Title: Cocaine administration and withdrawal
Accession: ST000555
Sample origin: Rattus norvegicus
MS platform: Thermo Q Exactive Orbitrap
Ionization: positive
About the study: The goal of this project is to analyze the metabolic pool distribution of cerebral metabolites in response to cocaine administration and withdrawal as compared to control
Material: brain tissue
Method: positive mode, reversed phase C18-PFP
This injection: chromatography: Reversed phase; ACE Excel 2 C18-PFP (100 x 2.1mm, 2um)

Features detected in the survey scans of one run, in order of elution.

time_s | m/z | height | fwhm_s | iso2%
38 | 326.8 | 1.4e5 | 3 | -
38 | 510.7 | 1.3e5 | 2 | -
38 | 594.7 | 1.2e5 | 3 | -
38 | 546.6 | 9.8e4 | 2 | -
38 | 171.0 | 9.3e4 | 5 | -
38 | 714.7 | 7.4e4 | 2 | -
38 | 614.7 | 7.0e4 | 3 | -
38 | 746.6 | 6.7e4 | 4 | -
38 | 223.1 | 6.7e4 | 7 | -
38 | 648.6 | 6.6e4 | 3 | -
38 | 159.1 | 6.4e4 | 3 | -
38 | 512.7 | 6.4e4 | 3 | -
38 | 678.7 | 6.2e4 | 3 | -
38 | 519.8 | 5.4e4 | 4 | -
38 | 535.8 | 5.2e4 | 3 | -
38 | 462.8 | 5.0e4 | 3 | -
38 | 671.7 | 5.0e4 | 3 | -
38 | 467.9 | 5.0e4 | 2 | -
38 | 787.4 | 4.8e4 | 3 | -
38 | 716.7 | 4.8e4 | 3 | -
38 | 947.3 | 4.4e4 | 4 | -
38 | 707.7 | 4.3e4 | 3 | -
38 | 384.0 | 4.1e4 | 2 | -
38 | 671.1 | 3.9e4 | 3 | -
38 | 639.7 | 3.9e4 | 2 | -
38 | 657.5 | 3.8e4 | 2 | -
38 | 360.9 | 3.8e4 | 3 | -
38 | 531.0 | 3.7e4 | 3 | -
38 | 551.9 | 3.7e4 | 3 | -
38 | 848.0 | 3.4e4 | 2 | -
38 | 900.6 | 3.2e4 | 3 | -
38 | 227.1 | 3.2e4 | 5 | -
38 | 781.9 | 3.1e4 | 4 | -
38 | 669.5 | 3.1e4 | 3 | -
38 | 189.2 | 1.3e5 | 5 | -
38 | 232.1 | 9.5e4 | 3 | -
38 | 603.7 | 7.6e4 | 3 | -
38 | 580.7 | 6.1e4 | 5 | -
38 | 610.8 | 6.0e4 | 4 | -
38 | 596.7 | 6.0e4 | 3 | -
